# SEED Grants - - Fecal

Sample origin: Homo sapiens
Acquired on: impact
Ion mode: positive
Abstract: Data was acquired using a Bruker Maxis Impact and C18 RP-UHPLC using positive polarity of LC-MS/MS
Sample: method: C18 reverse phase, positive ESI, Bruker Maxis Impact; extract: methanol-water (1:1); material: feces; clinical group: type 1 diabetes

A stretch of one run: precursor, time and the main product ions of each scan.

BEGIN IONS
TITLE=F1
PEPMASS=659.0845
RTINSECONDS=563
659.0839 999
657.4135 118
657.4724 71
655.8431 66
657.3533 61
357.2715 39
656.3482 39
656.4419 36
655.3414 36
656.8490 32
639.7495 31
447.2855 30
175.1315 26
389.2424 26
655.4548 24
639.4120 22
655.9350 21
637.4009 20
358.2815 19
655.6682 18
317.1647 18
157.1212 17
164.9189 17
656.1468 16
117.0914 16
363.1612 15
636.7175 15
425.2408 15
END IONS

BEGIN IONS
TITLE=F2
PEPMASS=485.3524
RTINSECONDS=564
485.3516 999
483.3401 23
483.3757 20
483.3058 18
464.4106 17
482.4214 16
END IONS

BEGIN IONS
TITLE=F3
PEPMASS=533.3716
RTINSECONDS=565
533.3730 999
531.3784 220
158.9580 16
530.4283 11
275.1247 11
END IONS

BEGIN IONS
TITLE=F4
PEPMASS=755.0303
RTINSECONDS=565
751.8094 999
751.4743 685
752.1423 655
752.4775 485
447.2847 445
753.4666 317
563.3660 300
389.2457 294
505.3262 280
117.0890 257
621.4050 255
737.4865 238
753.5289 226
752.8099 201
186.1209 194
175.1299 190
233.1705 169
679.4454 158
506.3317 127
564.3644 116
313.1935 115
680.4523 108
622.4089 97
157.0997 92
215.1405 92
738.4841 87
331.2007 81
87.0434 79
END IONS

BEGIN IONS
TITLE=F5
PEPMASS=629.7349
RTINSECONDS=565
629.7344 999
627.4709 154
627.4183 80
627.8838 69
628.1379 52
626.4273 52
626.4779 42
447.2870 36
389.2451 30
610.3957 30
626.8488 30
226.9468 24
615.3976 21
158.9556 20
610.0620 20
401.9300 20
628.0537 19
275.1974 18
333.1461 18
583.3847 18
607.3829 17
END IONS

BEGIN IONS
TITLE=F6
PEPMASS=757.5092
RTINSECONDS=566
757.5095 999
389.2455 12
447.2857 12
117.0878 11
505.3251 11
563.3662 10
621.4095 10
679.4511 8
755.5428 7
175.1293 6
737.4927 6
233.1719 5
END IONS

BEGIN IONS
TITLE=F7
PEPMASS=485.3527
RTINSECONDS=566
485.3522 999
483.3809 34
415.2718 32
341.2383 24
482.3000 19
322.8673 18
END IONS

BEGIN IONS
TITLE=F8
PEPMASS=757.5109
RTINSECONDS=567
757.5109 999
447.2872 13
505.3283 12
389.2455 11
117.0889 9
621.4110 8
563.3691 8
755.5479 7
679.4526 7
755.4898 7
175.1293 6
737.4891 6
186.1203 6
END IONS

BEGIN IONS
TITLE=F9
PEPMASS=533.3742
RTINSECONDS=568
533.3743 999
531.3766 139
401.2954 25
275.1227 11
249.1046 9
531.2985 8
401.2628 6
402.3034 6
530.3928 5
530.4665 5
END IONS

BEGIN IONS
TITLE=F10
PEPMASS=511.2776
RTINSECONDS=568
142.9361 999
509.3113 826
508.5765 130
144.9315 80
509.5763 58
509.4138 53
160.9470 43
143.9364 34
508.4326 28
END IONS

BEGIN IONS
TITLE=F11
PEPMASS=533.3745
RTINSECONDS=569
533.3755 999
531.3802 149
401.2966 26
275.1194 22
530.3561 7
530.3973 6
249.1018 6
427.3103 6
END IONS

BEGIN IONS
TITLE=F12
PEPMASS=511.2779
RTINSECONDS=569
509.3093 999
142.9359 912
508.5828 98
144.9352 57
160.9480 54
142.9099 32
509.5806 29
509.4030 22
END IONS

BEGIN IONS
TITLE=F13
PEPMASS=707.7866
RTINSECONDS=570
707.7844 999
365.1295 155
705.2004 125
705.4608 112
704.9454 90
705.9518 54
643.4203 48
366.1367 43
705.6974 36
164.9195 33
683.7803 32
337.1025 29
706.1396 29
413.2851 26
688.1124 26
447.2848 25
87.0435 24
704.4523 23
527.2990 23
117.0902 22
688.7841 21
692.5478 20
355.2581 20
677.3565 19
683.4343 19
430.2853 18
451.2069 18
704.5173 18
END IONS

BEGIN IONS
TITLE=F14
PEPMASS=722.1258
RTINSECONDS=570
722.1261 999
720.4769 321
719.5006 165
467.3064 139
438.2840 128
447.2876 119
496.3207 112
496.8241 108
409.2638 98
467.8127 98
380.2423 97
554.3628 91
175.1313 80
679.4500 80
409.7656 78
438.7820 77
525.3467 74
621.4125 74
563.3712 67
389.2436 64
718.5027 60
351.2193 58
525.8427 58
157.0999 57
700.4367 56
117.0895 55
505.3312 54
313.1919 50
END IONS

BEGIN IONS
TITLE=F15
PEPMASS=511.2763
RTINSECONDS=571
142.9361 999
509.3107 602
508.5721 74
509.2485 69
509.3773 33
509.5758 31
427.3091 28
144.9328 25
160.9469 22
END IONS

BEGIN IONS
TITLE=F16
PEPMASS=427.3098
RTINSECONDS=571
427.3092 999
425.3551 111
425.2098 98
90.9755 48
365.1942 48
158.9595 46
177.1235 30
END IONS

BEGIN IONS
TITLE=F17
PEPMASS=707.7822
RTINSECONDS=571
707.7844 999
705.4489 167
705.1974 152
365.1311 131
704.9440 104
705.6984 93
704.4813 48
413.2817 46
705.9492 41
366.1328 40
164.9188 37
643.4117 37
686.0968 35
337.0986 34
694.1850 27
706.1503 27
117.0919 25
447.2814 25
389.2455 24
688.4653 24
175.1308 23
685.4176 23
641.4095 22
505.3188 22
556.3320 21
705.1213 21
103.0377 20
685.7529 19
END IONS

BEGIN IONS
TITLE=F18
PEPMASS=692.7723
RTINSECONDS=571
692.7738 999
552.5277 595
553.5306 202
357.2740 123
395.2514 88
321.2367 73
689.4528 68
554.5341 63
414.2931 49
689.5018 44
690.5042 44
690.4527 38
427.3069 38
623.3897 37
326.3008 35
673.4291 35
534.5152 34
447.2793 31
117.0905 30
337.2263 29
673.7709 28
339.2650 26
621.3704 25
689.7897 23
624.3919 22
358.2814 21
158.0810 21
322.2413 19
END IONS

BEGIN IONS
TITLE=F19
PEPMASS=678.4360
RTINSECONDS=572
678.4344 999
365.1309 333
337.1024 159
675.5071 143
675.4366 71
366.1334 64
676.4935 63
538.5161 38
675.6727 36
338.1060 36
654.4276 34
675.9260 34
358.2796 26
117.0884 25
447.2906 25
654.0878 22
175.1312 22
357.2738 21
654.7572 20
659.4305 18
313.1962 16
END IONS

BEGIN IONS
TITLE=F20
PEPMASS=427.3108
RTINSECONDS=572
427.3107 999
90.9738 63
158.9591 63
425.2122 62
425.3493 41
424.3804 28
226.9468 22
365.1913 20
END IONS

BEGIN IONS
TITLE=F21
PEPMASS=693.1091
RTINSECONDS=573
693.1083 999
552.5289 616
553.5328 247
691.4832 129
623.3958 68
321.2359 63
690.4496 59
689.4590 51
337.2277 47
326.2975 45
534.5187 44
554.5352 40
389.2426 37
357.2740 36
355.2588 32
308.2909 28
427.3109 27
535.5290 26
447.2811 24
624.3929 22
175.1295 22
592.3541 21
414.2916 20
395.2594 20
505.3116 19
679.4160 19
670.7627 19
186.1250 18
END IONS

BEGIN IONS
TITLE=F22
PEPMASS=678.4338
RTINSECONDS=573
678.4352 999
365.1324 436
337.1006 187
675.5020 132
366.1339 99
676.5134 72
676.4343 54
117.0883 46
538.5150 40
675.9273 38
675.6720 36
338.1011 34
676.1750 31
659.0907 29
175.1284 24
447.2892 24
142.9352 23
658.7682 20
357.2713 19
358.2751 19
END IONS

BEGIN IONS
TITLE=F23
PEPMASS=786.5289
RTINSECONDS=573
786.5305 999
717.4949 28
783.5790 20
117.0886 15
164.9183 15
175.1307 14
784.5862 14
563.3713 13
718.5022 13
783.8573 13
232.9039 13
505.3218 12
186.1203 11
389.2458 11
784.5334 11
157.1013 10
621.4084 10
447.2889 9
679.4496 9
761.4899 8
737.4983 8
233.1718 7
784.1885 6
564.3708 6
719.5044 6
99.0788 5
END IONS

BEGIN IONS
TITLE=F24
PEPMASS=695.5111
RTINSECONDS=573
695.5132 999
693.1088 635
692.7741 504
693.4442 446
552.5266 353
693.7769 231
553.5285 119
337.2307 79
427.3118 58
693.9321 53
692.4516 38
321.2363 33
395.2511 26
693.0217 22
554.5275 18
692.9568 16
534.5198 16
326.2986 15
693.3456 15
692.1032 14
693.6878 12
673.7838 12
414.3004 12
428.3136 12
308.2909 11
338.2357 10
692.3768 9
670.7432 9
END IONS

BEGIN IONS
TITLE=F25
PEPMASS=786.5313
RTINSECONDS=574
786.5306 999
717.4924 34
447.2862 17
718.5000 16
563.3691 12
505.3251 12
175.1297 11
679.4535 11
784.5851 11
783.5328 11
389.2429 10
117.0884 9
621.4114 8
232.9041 7
233.1704 6
737.5019 6
164.9178 6
157.1012 6
783.8657 6
157.1175 6
784.5436 6
215.1422 6
END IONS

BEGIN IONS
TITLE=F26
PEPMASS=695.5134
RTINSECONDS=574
695.5137 999
693.1078 357
693.4431 287
692.7741 285
552.5277 262
693.7768 129
553.5323 92
337.2299 75
693.9420 62
321.2364 37
692.4492 27
326.3022 22
427.3102 18
554.5336 17
319.2208 16
692.9637 16
395.2509 15
693.6646 13
534.5184 13
323.2537 11
338.2359 9
671.0723 8
692.8715 8
396.2589 7
683.4265 7
284.2881 7
673.7780 7
327.3057 7
END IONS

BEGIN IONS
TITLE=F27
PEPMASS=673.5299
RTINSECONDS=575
355.2569 999
357.2723 849
671.0865 589
671.4212 545
670.7512 439
309.2532 366
356.2620 324
337.2482 321
671.9177 272
358.2768 243
670.5331 167
245.1506 163
339.2655 161
671.7469 153
670.4305 146
149.1306 130
310.2574 124
279.2280 122
373.2717 119
338.2484 114
670.9468 103
215.1779 98
417.2218 90
317.1663 88
261.1812 87
359.2809 86
145.0970 82
263.2336 81
END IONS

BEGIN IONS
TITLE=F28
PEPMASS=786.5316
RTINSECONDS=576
786.5311 999
447.2882 13
717.4928 13
389.2457 12
505.3277 11
117.0892 10
679.4536 10
563.3690 9
621.4088 9
157.1010 8
232.9042 8
783.5856 6
737.4908 6
175.1305 5
233.1702 5
END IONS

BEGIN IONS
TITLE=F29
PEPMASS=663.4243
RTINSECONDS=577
663.4249 999
661.4455 526
661.1700 169
660.9202 100
660.4272 65
660.6526 55
164.9170 52
661.6691 48
660.4822 36
661.8007 33
369.2562 32
309.2738 27
644.0966 24
389.2433 23
644.4255 22
621.4015 20
435.2151 20
661.3104 19
659.9408 19
660.3235 18
377.1736 17
151.0642 17
103.0354 17
151.0891 17
548.3338 17
END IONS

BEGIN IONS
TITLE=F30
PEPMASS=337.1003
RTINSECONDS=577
337.1009 999
335.1786 166
END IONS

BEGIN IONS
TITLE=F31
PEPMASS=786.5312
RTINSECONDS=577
786.5319 999
505.3303 13
563.3705 11
447.2868 10
621.4110 9
679.4512 8
389.2434 8
186.1208 7
717.4958 7
117.0893 7
175.1305 6
737.4938 6
END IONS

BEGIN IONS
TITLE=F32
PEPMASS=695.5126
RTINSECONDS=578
695.5151 999
552.5279 741
693.4984 546
553.5330 328
692.7713 238
693.1072 212
692.4415 166
693.7808 100
692.0942 93
693.9384 75
337.2280 63
319.2182 61
326.3016 52
534.5150 51
668.0980 46
554.5290 42
673.7798 36
624.3972 34
625.3989 29
321.2334 28
668.4244 28
535.5278 28
262.2501 24
670.7477 22
414.2914 21
338.2329 20
650.3937 20
327.3001 19
END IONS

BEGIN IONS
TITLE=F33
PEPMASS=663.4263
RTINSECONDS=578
663.4276 999
661.4362 737
661.1704 353
660.9171 292
661.6724 143
660.4348 110
660.6530 90
164.9168 80
309.2721 74
660.4837 61
649.9196 44
644.0927 42
357.2724 39
661.0778 35
641.7431 35
133.0821 34
661.5654 33
233.1697 33
END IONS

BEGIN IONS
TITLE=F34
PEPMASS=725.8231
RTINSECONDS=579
725.8245 999
722.4556 42
722.7986 29
438.2816 27
703.1241 26
389.2482 23
496.3242 23
447.2894 22
467.3020 22
723.4850 22
409.2634 18
380.2410 18
722.1211 18
621.4121 17
702.7922 17
117.0881 16
723.4401 15
157.1200 15
563.3736 14
186.1212 12
313.1954 12
703.4592 12
722.3820 11
175.1295 11
505.3299 10
554.3630 10
723.2095 10
END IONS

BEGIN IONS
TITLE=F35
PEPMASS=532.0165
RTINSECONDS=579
532.0170 999
275.1595 113
529.3754 72
530.3596 42
529.4252 29
261.1408 29
226.9506 24
276.1568 24
END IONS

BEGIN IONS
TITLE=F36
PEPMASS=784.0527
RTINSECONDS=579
781.1740 999
781.5092 997
780.8350 969
563.3690 746
447.2868 712
505.3286 646
117.0888 551
621.4082 533
232.9042 514
781.8386 503
389.2412 467
175.1313 451
679.4509 396
782.5187 380
737.4930 369
157.1016 365
164.9178 345
186.1215 282
506.3288 242
157.1185 237
680.4512 232
622.4132 210
215.1428 205
448.2891 202
115.0722 198
780.4933 197
331.2047 174
233.1718 163
END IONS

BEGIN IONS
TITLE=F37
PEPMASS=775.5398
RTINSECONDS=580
772.0108 999
772.5103 619
771.8272 426
771.5001 390
447.2864 381
621.4124 349
389.2467 343
117.0886 337
773.0103 309
505.3293 290
679.4494 277
773.5159 274
563.3683 258
772.1685 237
175.1304 223
737.4886 223
115.0751 211
233.1741 206
773.1477 192
772.8111 142
99.0793 140
331.2021 126
186.1213 118
564.3704 117
749.4736 113
157.1015 111
390.2509 111
506.3325 111
END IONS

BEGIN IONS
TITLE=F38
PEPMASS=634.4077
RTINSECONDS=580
634.4108 999
211.0911 243
631.4016 208
631.4418 202
226.9485 177
632.4146 108
632.1508 103
164.9184 84
445.3337 75
142.9371 74
631.6428 73
631.8978 64
631.3379 47
222.8783 45
421.2590 44
447.2803 44
158.9599 43
548.4296 41
541.4488 37
389.2411 36
END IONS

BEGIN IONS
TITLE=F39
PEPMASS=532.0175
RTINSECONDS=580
532.0175 999
275.1601 193
529.3768 96
276.1605 64
530.3470 61
261.1427 53
226.9496 48
142.9364 46
END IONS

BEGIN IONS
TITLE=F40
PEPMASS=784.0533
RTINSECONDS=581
781.1728 999
780.8389 764
781.5070 600
389.2459 387
505.3262 368
781.8395 350
621.4114 305
563.3661 302
447.2886 296
679.4564 277
164.9186 270
232.9059 270
117.0884 229
780.4922 174
782.5242 167
175.1303 155
157.1196 140
782.1686 137
186.1223 129
622.4169 128
719.5109 121
737.5035 115
738.5007 110
680.4596 108
244.1627 107
448.2858 101
331.2088 98
725.8182 98
END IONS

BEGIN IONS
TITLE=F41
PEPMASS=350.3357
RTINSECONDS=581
350.3363 999
333.2029 77
86.0940 58
END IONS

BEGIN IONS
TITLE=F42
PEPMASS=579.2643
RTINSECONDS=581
164.9181 999
142.9360 243
576.4137 177
577.4023 138
319.1791 39
166.9143 36
576.0381 27
142.9142 26
320.1930 21
182.9316 21
562.5071 19
107.0825 19
575.6983 18
511.2783 18
559.4619 18
465.3541 14
END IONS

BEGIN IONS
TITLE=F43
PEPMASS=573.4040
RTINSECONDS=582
317.1680 999
573.4031 610
318.1704 306
319.1854 200
164.9188 197
571.3894 154
315.1546 89
337.0998 66
320.1884 56
570.4269 48
535.5269 46
270.2705 34
261.1025 31
570.6976 26
570.3564 25
551.3687 25
END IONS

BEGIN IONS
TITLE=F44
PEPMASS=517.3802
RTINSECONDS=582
233.1116 999
517.3798 419
234.1140 141
235.1274 92
515.3645 70
261.1455 53
251.1229 36
175.0325 32
319.2204 30
107.9657 24
END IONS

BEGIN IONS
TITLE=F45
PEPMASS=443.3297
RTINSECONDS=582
443.3284 999
179.0657 46
315.0873 38
441.3464 35
441.3024 34
259.0306 32
389.1642 32
END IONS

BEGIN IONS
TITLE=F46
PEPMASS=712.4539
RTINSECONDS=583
712.4565 999
164.9178 184
414.2959 170
232.9039 95
415.2995 51
709.4624 51
708.9499 45
643.4226 41
709.2000 39
158.0777 36
708.6928 34
339.2608 33
574.5073 32
142.9347 31
709.9825 31
321.2530 28
389.2417 27
621.4056 27
201.1595 26
412.2827 26
677.3577 26
688.4489 25
710.5167 25
697.4406 22
300.8918 22
157.1019 21
409.2609 20
672.4891 20
END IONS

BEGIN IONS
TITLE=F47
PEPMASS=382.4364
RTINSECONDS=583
382.4363 999
END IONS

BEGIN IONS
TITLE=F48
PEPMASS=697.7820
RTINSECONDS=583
697.7803 999
695.5280 219
397.2675 116
323.2496 99
553.5344 86
695.4227 53
673.4424 50
673.7722 43
694.5194 36
321.2353 35
678.4434 31
389.2478 30
694.4437 29
554.5365 27
226.9491 25
552.5294 24
626.4147 24
117.0884 23
674.1110 22
678.1097 22
683.4449 20
611.3143 19
694.1127 19
324.2509 18
541.3369 18
398.2694 17
END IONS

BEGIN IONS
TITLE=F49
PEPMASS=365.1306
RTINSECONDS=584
365.1301 999
90.9764 169
243.0981 73
158.9624 64
226.9462 45
363.1684 33
END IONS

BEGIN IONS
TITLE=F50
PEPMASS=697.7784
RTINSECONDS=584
697.7804 999
695.5183 313
323.2508 98
397.2659 84
321.2342 77
695.4362 67
553.5315 50
673.7701 47
626.4052 32
678.4436 29
673.4467 28
694.4866 26
627.4214 24
674.1073 24
678.7787 23
447.2890 23
678.1188 22
694.4376 22
554.5341 20
695.6814 19
483.2816 17
331.2042 17
414.2939 17
END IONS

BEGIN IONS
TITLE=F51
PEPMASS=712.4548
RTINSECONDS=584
712.4568 999
414.2935 242
708.9539 176
164.9170 124
232.9042 117
339.2615 106
709.2053 83
709.4484 74
264.2639 72
415.2981 58
709.5178 50
321.2579 41
201.1614 34
710.5374 34
158.0801 34
643.4108 34
215.1747 33
412.2770 33
710.5010 33
709.7167 32
175.1321 32
708.7014 31
340.2729 30
282.2777 27
142.9346 26
621.4185 26
692.7775 25
690.1026 24
END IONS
